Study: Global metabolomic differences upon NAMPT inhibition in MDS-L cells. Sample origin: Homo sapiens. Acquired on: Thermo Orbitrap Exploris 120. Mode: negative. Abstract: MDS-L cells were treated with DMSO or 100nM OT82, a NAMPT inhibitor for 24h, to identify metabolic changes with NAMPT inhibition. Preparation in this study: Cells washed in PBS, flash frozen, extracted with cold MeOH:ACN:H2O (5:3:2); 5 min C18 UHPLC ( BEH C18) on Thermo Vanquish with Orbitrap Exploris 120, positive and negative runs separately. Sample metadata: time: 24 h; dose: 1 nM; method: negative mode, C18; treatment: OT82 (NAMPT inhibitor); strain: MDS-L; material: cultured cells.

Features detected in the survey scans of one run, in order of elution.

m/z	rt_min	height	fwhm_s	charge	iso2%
316.060	0.55	3.9e4	2	-	-
162.056	0.55	3.4e4	4	-	-
184.955	0.55	3.1e4	1	-	-
268.916	0.55	2.8e5	1	-	-
85.004	0.55	1.2e5	7	-	-
99.020	0.55	8.4e4	8	-	-
99.009	0.55	5.6e4	33	-	-
253.009	0.55	3.4e4	1	-	-
116.007	0.55	3.1e4	1	-	-
346.055	0.55	2.7e4	1	-	-
178.973	0.56	3.5e5	1	-	-
401.051	0.56	3.0e5	2	-	-
254.959	0.56	2.8e5	1	-	-
164.957	0.56	1.8e5	1	-	-
213.908	0.56	1.7e5	1	-	-
212.910	0.56	1.3e5	1	-	-
236.948	0.56	1.1e5	2	-	-
159.528	0.56	1.1e5	4	-	-
517.965	0.56	9.1e4	1	-	-
87.045	0.56	8.0e4	31	-	-
274.904	0.56	7.3e4	1	-	-
180.900	0.56	7.2e4	2	-	-
290.966	0.56	7.2e4	2	-	-
238.981	0.56	5.9e4	1	-	-
282.953	0.56	4.8e4	1	-	-
294.000	0.56	3.3e4	1	-	-
194.901	0.56	2.8e5	5	-	-
418.030	0.56	2.6e5	2	-	-
306.067	0.56	2.3e5	3	-	-
115.040	0.56	1.1e5	12	-	-
240.943	0.56	9.3e4	1	-	-
336.887	0.56	6.3e4	2	-	-
311.885	0.56	6.2e4	1	-	-
301.475	0.56	4.3e4	2	-	-
268.943	0.56	3.8e4	1	-	-
68.014	0.56	1.8e5	14	-	-
532.841	0.56	1.2e5	3	-	-
216.051	0.56	9.9e4	2	-	-
450.830	0.56	4.1e4	1	-	-
269.436	0.57	1.8e5	4	-	-
126.905	0.57	1.2e5	9	-	-
434.864	0.57	1.1e5	2	-	-
393.011	0.57	9.3e4	2	-	-
124.040	0.57	9.0e4	4	-	-
230.991	0.57	2.9e5	4	-	-
230.530	0.57	2.7e5	4	-	-
71.014	0.57	2.2e5	4	-	-
368.999	0.57	1.7e5	3	-	-
318.424	0.57	1.4e5	3	-	-
281.448	0.57	7.9e4	4	-	-
418.039	0.58	2.6e5	2	-	-
132.900	0.58	2.0e5	4	-	-
305.028	0.58	1.7e5	4	-	-
92.025	0.58	1.2e5	1	-	-
211.001	0.58	1.1e5	1	-	-
252.905	0.58	1.1e5	2	-	-
170.046	0.58	9.4e4	2	-	-
464.937	0.58	8.5e4	2	-	-
210.028	0.58	5.6e4	1	-	-
709.122	0.58	3.7e5	4	-	-
212.981	0.58	1.8e5	4	-	-
414.846	0.58	1.4e5	3	-	-
500.972	0.58	1.4e5	3	-	-
472.977	0.58	9.7e4	2	-	-
142.975	0.58	8.9e4	2	-	-
173.046	0.58	8.4e4	1	-	-
112.040	0.58	8.2e4	2	-	-
481.977	0.59	3.8e5	3	-	-
388.944	0.59	3.1e5	3	-	-
268.937	0.59	2.4e5	3	-	-
566.051	0.59	2.4e5	5	-	-
120.032	0.59	1.8e5	20	-	-
579.954	0.59	1.6e5	3	-	-
266.958	0.59	2.1e5	3	-	-
198.893	0.59	1.9e5	3	-	-
137.892	0.59	1.4e5	4	-	-
163.025	0.59	1.4e5	2	-	-
98.964	0.59	1.3e5	2	-	-
484.987	0.59	1.2e5	4	-	-
317.099	0.59	1.0e5	2	-	-
97.976	0.59	1.0e5	1	-	-
232.902	0.59	8.5e4	2	-	-
197.022	0.60	2.5e5	3	-	-
425.081	0.60	3.4e5	4	-	-
417.021	0.60	2.1e5	4	-	-
308.978	0.60	2.0e5	4	-	-
483.965	0.60	1.9e5	3	-	-
544.797	0.60	1.2e5	3	-	-
684.831	0.61	3.8e5	2	-	-
433.943	0.61	2.9e5	2	-	-
176.045	0.61	2.8e5	4	-	-
272.018	0.61	2.6e5	4	-	-
629.896	0.61	2.4e5	3	-	-
403.998	0.61	2.1e5	4	-	-
343.020	0.61	1.9e5	5	-	-
782.807	0.61	1.7e5	3	-	-
867.896	0.61	1.7e5	2	-	-
454.976	0.61	1.6e5	4	-	-
99.926	0.61	1.5e5	3	-	-
250.973	0.61	1.3e5	3	-	-
436.965	0.61	1.0e5	3	-	-
288.448	0.61	2.9e5	2	-	-
288.947	0.61	2.7e5	2	-	-
177.940	0.61	2.5e5	4	-	-
603.966	0.61	2.2e5	2	-	-
196.933	0.61	2.0e5	3	-	-
242.080	0.61	1.9e5	3	-	-
87.009	0.61	1.5e5	9	-	-
428.856	0.61	1.4e5	4	-	-
280.949	0.61	3.6e5	3	-	-
769.920	0.61	3.2e5	2	-	-
88.040	0.62	2.4e5	4	-	-
364.945	0.62	1.9e5	4	-	-
229.012	0.62	1.9e5	3	-	-
282.963	0.62	1.5e5	4	-	-
288.778	0.62	3.7e5	5	-	-
129.019	0.62	3.3e5	3	-	-
384.820	0.62	1.9e5	2	-	-
224.843	0.62	1.1e5	1	-	-
189.864	0.63	3.8e5	1	-	-
254.913	0.63	3.5e5	2	-	-
102.056	0.63	3.5e5	3	-	-
188.866	0.63	3.1e5	1	-	-
313.044	0.63	3.1e5	2	-	-
445.053	0.63	3.0e5	2	-	-
165.040	0.63	3.0e5	2	-	-
510.847	0.63	2.5e5	3	-	-
136.948	0.63	2.0e5	1	-	-
82.972	0.63	1.9e5	4	-	-
80.963	0.63	1.8e5	4	-	-
706.813	0.63	1.7e5	4	-	-
72.993	0.63	1.3e5	4	-	-
175.038	0.63	1.2e5	2	-	-
80.975	0.63	3.6e5	5	-	-
296.895	0.63	3.5e5	1	-	-
156.030	0.63	3.4e5	3	-	-
227.838	0.63	3.0e5	4	-	-
312.860	0.63	2.4e5	1	-	-
166.835	0.64	3.8e5	1	-	-
164.839	0.64	3.0e5	2	-	-
646.618	0.64	3.3e5	1	-	-
441.718	0.65	3.8e5	1	-	-
670.596	0.65	3.2e5	1	-	-
201.071	0.66	2.6e5	3	-	-
238.863	0.66	2.6e5	2	-	-
145.062	0.66	3.7e5	3	-	-
222.916	0.66	3.2e5	2	-	-
120.032	0.66	2.0e5	13	-	-
186.957	0.67	3.3e5	3	-	-
520.914	0.67	3.2e5	4	-	-
476.909	0.67	2.9e5	2	-	-
418.950	0.67	3.8e5	5	-	-
217.048	0.67	3.6e5	2	-	-
262.976	0.67	3.0e5	2	-	-
119.035	0.67	2.6e5	2	-	-
792.895	0.67	2.1e5	2	-	-
356.890	0.67	2.0e5	5	-	-
654.848	0.67	1.7e5	4	-	-
562.881	0.68	3.4e5	4	-	-
254.926	0.68	3.4e5	4	-	-
99.957	0.68	2.6e5	4	-	-
254.944	0.68	2.4e5	3	-	-
782.867	0.68	2.4e5	3	-	-
146.046	0.68	2.1e5	4	-	-
724.827	0.68	2.0e5	5	-	-
556.915	0.68	3.5e5	3	-	-
750.950	0.68	3.1e5	4	-	-
426.982	0.68	2.9e5	3	-	-
564.878	0.68	2.9e5	2	-	-
684.903	0.68	2.6e5	2	-	-
410.901	0.68	2.6e5	3	-	-
832.953	0.68	2.4e5	5	-	-
504.902	0.68	2.4e5	3	-	-
646.862	0.68	2.0e5	2	-	-
492.904	0.68	1.9e5	2	-	-
740.883	0.68	1.8e5	3	-	-
638.918	0.68	1.7e5	2	-	-
600.920	0.69	3.7e5	3	-	-
336.930	0.69	3.1e5	4	-	-
784.863	0.69	3.0e5	2	-	-
808.908	0.69	3.0e5	3	-	-
506.937	0.69	2.8e5	4	-	-
830.873	0.69	2.7e5	3	-	-
275.054	0.69	2.7e5	1	-	-
662.963	0.69	2.6e5	4	-	-
572.910	0.69	2.6e5	3	-	-
736.933	0.69	2.5e5	3	-	-
284.916	0.69	2.3e5	5	-	-
366.919	0.69	2.3e5	5	-	-
500.953	0.69	2.3e5	5	-	-
186.939	0.69	2.0e5	5	-	-
748.870	0.69	3.5e5	2	-	-
299.099	0.69	3.5e5	2	-	-
462.938	0.69	3.0e5	6	-	-
380.953	0.69	3.0e5	6	-	-
610.949	0.69	2.7e5	6	-	-
506.920	0.69	2.7e5	3	-	-
594.892	0.69	2.4e5	5	-	-
378.930	0.69	2.4e5	5	-	-
438.894	0.69	2.3e5	4	-	-
298.950	0.69	1.9e5	5	-	-
582.956	0.69	1.8e5	4	-	-
818.855	0.69	1.5e5	3	-	-
544.959	0.70	3.4e5	6	-	-
342.895	0.70	3.4e5	4	-	-
830.955	0.70	3.4e5	6	-	-
388.959	0.70	3.2e5	5	-	-
734.854	0.70	3.1e5	4	-	-
424.898	0.70	3.0e5	3	-	-
854.999	0.70	2.9e5	9	-	-
626.944	0.70	2.6e5	5	-	-
668.864	0.70	2.5e5	4	-	-
726.864	0.70	2.2e5	3	-	-
840.985	0.70	2.2e5	6	-	-
448.940	0.70	2.0e5	6	-	-
842.899	0.70	1.9e5	2	-	-
530.943	0.70	1.7e5	6	-	-
678.957	0.70	1.5e5	2	-	-
668.928	0.70	2.8e5	5	-	-
936.920	0.70	2.5e5	5	-	-
658.879	0.70	2.4e5	2	-	-
544.941	0.70	2.4e5	6	-	-
670.907	0.70	2.3e5	4	-	-
520.896	0.70	2.3e5	4	-	-
529.988	0.70	2.2e5	6	-	-
586.860	0.70	2.1e5	4	-	-
505.944	0.70	1.9e5	2	-	-
528.902	0.70	1.7e5	4	-	-
725.907	0.70	1.6e5	2	-	-
462.956	0.70	3.8e5	6	-	-
447.985	0.70	3.5e5	5	-	-
506.901	0.70	3.4e5	3	-	-
626.962	0.70	3.0e5	5	-	-
602.918	0.70	3.0e5	5	-	-
692.908	0.70	2.7e5	5	-	-
816.856	0.70	2.6e5	4	-	-
418.933	0.70	2.3e5	5	-	-
293.012	0.70	2.2e5	2	-	-
596.887	0.70	2.2e5	5	-	-
508.985	0.70	2.0e5	4	-	-
298.924	0.70	1.7e5	3	-	-
460.933	0.70	1.6e5	4	-	-
380.927	0.70	1.5e5	4	-	-
584.863	0.71	3.3e5	5	-	-
758.898	0.71	3.0e5	4	-	-
602.899	0.71	2.1e5	5	-	-
706.968	0.71	3.6e5	6	-	-
854.917	0.71	3.6e5	5	-	-
588.904	0.71	3.0e5	5	-	-
470.962	0.71	2.1e5	5	-	-
773.999	0.71	2.1e5	5	-	-
448.922	0.71	1.7e5	5	-	-
788.888	0.71	1.6e5	3	-	-
638.885	0.71	1.3e5	2	-	-
692.973	0.72	3.1e5	6	-	-
691.912	0.72	2.6e5	4	-	-
610.905	0.72	2.5e5	4	-	-
447.967	0.72	2.3e5	5	-	-
306.956	0.72	2.3e5	5	-	-
774.995	0.72	2.2e5	5	-	-
750.911	0.72	2.0e5	1	-	-
684.921	0.72	1.7e5	5	-	-
579.929	0.72	1.6e5	2	-	-
758.981	0.72	3.2e5	6	-	-
238.968	0.72	2.8e5	5	-	-
864.946	0.72	2.7e5	5	-	-
750.867	0.72	2.4e5	5	-	-
267.966	0.72	2.2e5	3	-	-
649.910	0.72	1.7e5	3	-	-
719.932	0.72	1.5e5	2	-	-
402.917	0.72	1.4e5	3	-	-
806.829	0.72	1.2e5	1	-	-
484.920	0.73	1.9e5	4	-	-
609.908	0.73	1.7e5	2	-	-
552.946	0.73	1.5e5	4	-	-
546.886	0.73	1.3e5	1	-	-
566.981	0.73	2.3e5	5	-	-
365.964	0.73	2.2e5	6	-	-
261.979	0.73	1.4e5	2	-	-
828.879	0.73	1.4e5	2	-	-
526.905	0.74	2.9e5	5	-	-
840.901	0.74	2.3e5	5	-	-
708.947	0.74	2.2e5	4	-	-
706.885	0.74	2.2e5	4	-	-
672.944	0.74	1.8e5	4	-	-
798.957	0.74	1.6e5	4	-	-
650.908	0.74	1.6e5	2	-	-
157.012	0.74	1.3e5	2	-	-
386.943	0.74	3.6e5	5	-	-
730.929	0.74	3.0e5	7	-	-
296.927	0.74	2.1e5	5	-	-
688.919	0.74	1.6e5	2	-	-
634.949	0.74	1.1e5	2	-	-
536.933	0.74	2.9e5	5	-	-
774.911	0.74	2.3e5	4	-	-
620.931	0.74	2.1e5	4	-	-
404.971	0.75	3.1e5	5	-	-
74.962	0.75	3.1e5	5	-	-
772.953	0.75	1.8e5	6	-	-
442.001	0.75	1.8e5	6	-	-
454.930	0.75	1.6e5	6	-	-
304.940	0.75	1.2e5	2	-	-
782.943	0.75	3.8e5	6	-	-
322.968	0.75	2.8e5	6	-	-
788.970	0.75	1.9e5	4	-	-
946.948	0.75	1.7e5	2	-	-
486.974	0.75	1.4e5	4	-	-
591.951	0.76	2.3e5	3	-	-
242.080	0.76	1.2e5	1	-	-
210.008	0.76	2.2e5	11	-	-
812.931	0.76	2.0e5	5	-	-
937.001	0.76	1.9e5	5	-	-
770.922	0.76	1.7e5	2	-	-
754.948	0.76	1.5e5	4	-	-
655.922	0.76	1.4e5	2	-	-
693.962	0.77	2.4e5	3	-	-
702.934	0.77	2.1e5	4	-	-
182.013	0.77	1.7e5	6	-	-
681.941	0.77	1.6e5	2	-	-
496.010	0.77	1.3e5	6	-	-
918.954	0.77	1.2e5	2	-	-
644.975	0.77	3.3e5	3	-	-
673.953	0.77	2.5e5	5	-	-
456.972	0.77	2.3e5	5	-	-
524.004	0.77	1.8e5	4	-	-
755.998	0.77	1.6e5	4	-	-
113.993	0.77	1.6e5	7	-	-
227.065	0.77	1.6e5	2	-	-
895.960	0.77	1.4e5	2	-	-
620.979	0.77	1.4e5	2	-	-
649.947	0.77	1.3e5	2	-	-
807.990	0.77	1.2e5	1	-	-
702.026	0.78	3.4e5	5	-	-
685.976	0.78	2.6e5	6	-	-
719.970	0.78	2.4e5	2	-	-
895.019	0.78	2.4e5	1	-	-
726.977	0.78	2.2e5	2	-	-
789.992	0.78	2.1e5	2	-	-
739.501	0.78	1.7e5	5	-	-
876.969	0.78	1.6e5	5	-	-
894.934	0.78	1.5e5	4	-	-
374.969	0.78	1.5e5	6	-	-
71.014	0.78	1.4e5	3	-	-
130.944	0.78	1.4e5	2	-	-
628.966	0.78	1.4e5	7	-	-
708.946	0.78	1.4e5	3	-	-
124.007	0.78	1.1e5	3	-	-
856.000	0.78	9.8e4	3	-	-
767.980	0.78	3.3e5	2	-	-
637.967	0.78	2.7e5	5	-	-
960.964	0.78	2.5e5	7	-	-
738.958	0.78	2.2e5	5	-	-
562.971	0.78	2.2e5	3	-	-
686.017	0.78	1.9e5	4	-	-
538.975	0.78	1.9e5	6	-	-
606.008	0.78	1.6e5	5	-	-
87.045	0.78	1.5e5	2	-	-
322.995	0.78	1.4e5	7	-	-
671.961	0.78	1.2e5	2	-	-
918.979	0.79	3.0e5	5	-	-
635.994	0.79	2.6e5	5	-	-
673.028	0.79	1.9e5	2	-	-
487.001	0.79	1.9e5	7	-	-
731.033	0.79	1.8e5	3	-	-
932.027	0.79	1.8e5	2	-	-
293.012	0.79	1.8e5	6	-	-
802.953	0.79	1.7e5	6	-	-
616.975	0.79	1.4e5	4	-	-
414.006	0.79	1.4e5	6	-	-
398.987	0.79	2.1e5	4	-	-
732.015	0.79	2.1e5	5	-	-
464.959	0.79	1.8e5	7	-	-
119.035	0.79	1.6e5	2	-	-
769.007	0.79	1.2e5	4	-	-
567.986	0.79	3.1e5	5	-	-
635.963	0.79	2.7e5	2	-	-
731.951	0.79	2.6e5	2	-	-
970.993	0.79	2.6e5	4	-	-
682.973	0.79	2.4e5	6	-	-
173.104	0.79	1.8e5	9	-	-
900.970	0.79	1.6e5	2	-	-
651.009	0.79	1.6e5	5	-	-
831.035	0.79	1.4e5	3	-	-
480.990	0.79	1.4e5	5	-	-
898.971	0.79	1.2e5	2	-	-
472.037	0.79	1.0e5	3	-	-
768.959	0.79	9.3e4	2	-	-
620.966	0.80	3.2e5	4	-	-
712.963	0.80	2.9e5	6	-	-
510.980	0.80	2.6e5	4	-	-
710.961	0.80	2.6e5	5	-	-
822.961	0.80	2.4e5	6	-	-
654.962	0.80	2.4e5	3	-	-
751.960	0.80	2.4e5	5	-	-
721.959	0.80	2.3e5	4	-	-
944.007	0.80	2.3e5	3	-	-
657.498	0.80	2.2e5	5	-	-
884.956	0.80	2.1e5	4	-	-
794.966	0.80	2.0e5	6	-	-
942.941	0.80	2.0e5	4	-	-
